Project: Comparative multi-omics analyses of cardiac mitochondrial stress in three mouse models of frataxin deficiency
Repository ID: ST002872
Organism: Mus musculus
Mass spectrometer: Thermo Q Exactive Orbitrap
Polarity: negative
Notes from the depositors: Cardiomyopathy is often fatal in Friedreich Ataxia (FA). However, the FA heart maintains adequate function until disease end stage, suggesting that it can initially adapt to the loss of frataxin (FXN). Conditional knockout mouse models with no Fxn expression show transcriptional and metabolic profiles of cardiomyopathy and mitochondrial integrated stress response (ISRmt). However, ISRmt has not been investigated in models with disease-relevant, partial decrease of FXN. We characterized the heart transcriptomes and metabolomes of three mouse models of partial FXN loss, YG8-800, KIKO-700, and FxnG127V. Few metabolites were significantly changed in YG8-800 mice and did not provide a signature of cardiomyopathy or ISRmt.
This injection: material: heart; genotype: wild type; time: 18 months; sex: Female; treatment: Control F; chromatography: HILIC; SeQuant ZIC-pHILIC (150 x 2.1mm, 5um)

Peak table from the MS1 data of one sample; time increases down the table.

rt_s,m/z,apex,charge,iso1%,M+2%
779,387.010,6.7e4,-,-,-
779,241.059,3.2e4,-,-,-
779,173.009,2.9e4,-,-,-
779,127.076,2.7e4,-,-,-
780,289.033,1.4e5,-,-,-
780,532.841,9.0e4,-,-,-
780,630.817,6.1e4,-,-,-
780,412.870,4.1e4,-,-,-
780,554.823,2.3e4,-,-,-
780,100.012,2.0e4,-,-,-
782,210.008,1.7e5,-,-,-
782,314.019,1.0e5,-,-,-
782,336.887,6.9e4,-,-,-
782,166.018,6.0e4,-,-,-
782,240.018,4.1e4,-,-,-
782,296.820,3.1e4,-,-,-
782,425.081,2.9e4,-,-,-
782,141.092,2.2e4,-,-,-
782,167.071,1.8e4,-,-,-
783,254.913,7.7e4,-,-,-
783,181.025,2.7e4,-,-,-
783,135.895,2.6e4,-,-,-
783,200.056,2.4e4,-,-,-
783,117.075,2.3e4,-,-,-
783,179.071,2.3e4,-,-,-
783,172.025,2.1e4,-,-,-
783,122.061,2.0e4,-,-,-
783,284.267,1.8e4,-,-,-
784,434.864,9.3e4,-,-,-
784,198.918,6.8e4,-,-,-
784,198.959,4.2e4,-,-,-
784,154.928,2.4e4,-,-,-
784,652.800,2.3e4,-,-,-
786,330.870,3.2e4,-,-,-
786,87.045,3.0e4,-,-,-
786,512.836,2.7e4,-,-,-
786,298.931,2.7e4,-,-,-
786,169.025,2.4e4,-,-,-
786,105.038,2.3e4,-,-,-
786,185.045,2.1e4,-,-,-
787,534.818,3.4e4,-,-,-
787,149.988,2.5e4,-,-,-
787,191.010,2.4e4,-,-,-
787,436.840,2.3e4,-,-,-
788,135.031,6.6e4,-,-,-
788,686.122,4.0e4,-,-,-
788,331.947,3.5e4,-,-,-
788,205.035,2.7e4,-,-,-
788,152.071,2.6e4,-,-,-
788,128.010,2.6e4,-,-,-
788,185.155,2.3e4,-,-,-
788,243.062,2.0e4,-,-,-
789,133.006,1.4e5,-,-,-
789,136.022,5.7e4,-,-,-
789,132.049,5.1e4,-,-,-
789,166.072,4.8e4,-,-,-
789,133.225,4.7e4,-,-,-
789,342.558,4.2e4,-,-,-
789,125.044,3.8e4,-,-,-
789,128.018,2.2e4,-,-,-
791,238.977,6.1e4,-,-,-
791,372.931,4.4e4,-,-,-
791,266.967,3.7e4,-,-,-
791,201.136,3.0e4,-,-,-
791,182.009,2.7e4,-,-,-
791,211.097,2.5e4,-,-,-
791,144.981,2.4e4,-,-,-
791,118.005,2.3e4,-,-,-
792,72.993,1.1e5,-,-,-
792,133.024,9.7e4,-,-,-
792,115.000,4.5e4,-,-,-
792,140.046,2.8e4,-,-,-
792,187.015,2.4e4,-,-,-
793,289.017,1.3e5,-,-,-
793,350.950,1.2e5,-,-,-
793,161.006,5.4e4,-,-,-
793,352.926,4.6e4,-,-,-
793,121.040,3.6e4,-,-,-
793,470.908,3.2e4,-,-,-
793,108.996,2.6e4,-,-,-
793,132.642,2.2e4,-,-,-
793,290.994,2.1e4,-,-,-
794,232.939,1.6e5,-,-,-
794,290.981,9.6e4,-,-,-
794,579.986,5.0e4,-,-,-
794,267.035,3.9e4,-,-,-
794,215.017,3.0e4,-,-,-
794,144.960,2.7e4,-,-,-
794,139.999,2.6e4,-,-,-
794,140.071,1.7e4,-,-,-
796,132.805,6.4e4,-,-,-
796,133.225,5.8e4,-,-,-
796,303.012,3.9e4,-,-,-
796,89.007,3.4e4,-,-,-
796,199.134,3.3e4,-,-,-
796,94.981,3.1e4,-,-,-
796,148.023,3.0e4,-,-,-
796,148.015,2.9e4,-,-,-
796,145.041,2.8e4,-,-,-
796,148.044,2.2e4,-,-,-
796,89.002,2.0e4,-,-,-
797,386.969,8.3e4,-,-,-
797,154.014,8.3e4,-,-,-
797,168.030,6.4e4,-,-,-
797,192.066,3.2e4,-,-,-
797,338.988,2.8e4,-,-,-
797,125.900,2.8e4,-,-,-
797,128.072,2.5e4,-,-,-
797,197.082,2.4e4,-,-,-
797,163.999,2.4e4,-,-,-
797,174.983,2.3e4,-,-,-
797,154.996,2.2e4,-,-,-
797,129.970,1.9e4,-,-,-
798,133.022,1.1e5,-,-,-
798,121.031,7.5e4,-,-,-
798,178.050,6.2e4,-,-,-
798,135.020,5.7e4,-,-,-
798,177.092,3.1e4,-,-,-
798,168.066,3.1e4,-,-,-
798,677.961,3.0e4,-,-,-
798,114.030,2.9e4,-,-,-
799,482.009,4.7e4,-,-,-
799,121.040,4.2e4,-,-,-
799,685.006,4.1e4,-,-,-
799,175.025,4.0e4,-,-,-
799,725.107,4.0e4,-,-,-
799,133.032,3.4e4,-,-,-
799,139.023,2.9e4,-,-,-
799,128.018,2.8e4,-,-,-
799,171.041,2.1e4,-,-,-
799,145.098,2.0e4,-,-,-
801,154.051,7.9e4,-,-,-
801,615.085,5.7e4,-,-,-
801,535.037,4.6e4,-,-,-
801,558.004,4.6e4,-,-,-
801,199.097,2.6e4,-,-,-
801,113.026,2.6e4,-,-,-
801,254.949,2.5e4,-,-,-
801,144.045,2.5e4,-,-,-
802,393.044,7.9e4,-,-,-
802,268.916,7.9e4,3,26,-
802,476.958,6.1e4,-,-,-
802,349.022,4.7e4,-,-,-
802,114.999,3.5e4,-,-,-
802,153.055,3.1e4,-,-,-
802,144.038,2.6e4,-,-,-
802,234.158,2.0e4,-,-,-
802,89.045,2.0e4,-,-,-
803,622.080,8.9e4,-,-,-
803,154.993,3.5e4,-,-,-
803,175.061,3.3e4,-,-,-
803,119.025,2.7e4,-,-,-
803,197.045,2.1e4,-,-,-
803,199.061,1.8e4,-,-,-
804,536.068,6.4e4,-,-,-
804,188.035,2.8e4,-,-,-
804,157.025,2.3e4,-,-,-
804,135.056,2.3e4,-,-,-
804,170.082,2.2e4,-,-,-
804,222.077,2.2e4,-,-,-
804,160.061,2.0e4,-,-,-
806,519.052,1.2e5,-,-,-
806,378.981,7.9e4,-,-,-
806,587.029,4.0e4,-,-,-
806,384.032,3.6e4,-,-,-
806,429.020,2.6e4,-,-,-
806,359.948,1.8e4,-,-,-
807,454.976,6.0e4,-,-,-
807,182.997,3.6e4,-,-,-
807,114.030,3.3e4,-,-,-
807,574.935,3.3e4,-,-,-
807,163.018,3.1e4,-,-,-
807,212.980,2.4e4,-,-,-
807,136.007,2.1e4,-,-,-
807,143.054,1.9e4,-,-,-
807,160.025,1.8e4,-,-,-
807,112.012,1.8e4,-,-,-
807,169.098,1.8e4,-,-,-
808,141.019,6.2e4,-,-,-
808,100.961,2.7e4,-,-,-
808,106.023,2.4e4,-,-,-
808,125.900,2.3e4,-,-,-
808,149.988,2.3e4,-,-,-
808,181.091,2.1e4,-,-,-
808,122.061,2.1e4,-,-,-
809,358.948,1.2e5,-,-,-
809,130.042,5.2e4,-,-,-
809,178.884,3.7e4,-,-,-
809,341.025,3.7e4,-,-,-
809,146.009,2.4e4,-,-,-
809,270.932,2.3e4,-,-,-
809,155.010,1.9e4,-,-,-
809,195.041,1.8e4,-,-,-
811,349.054,4.0e4,-,-,-
811,137.986,2.9e4,-,-,-
811,280.013,2.6e4,-,-,-
811,427.025,2.6e4,-,-,-
811,327.114,2.4e4,-,-,-
811,207.066,2.1e4,-,-,-
811,152.071,2.0e4,-,-,-
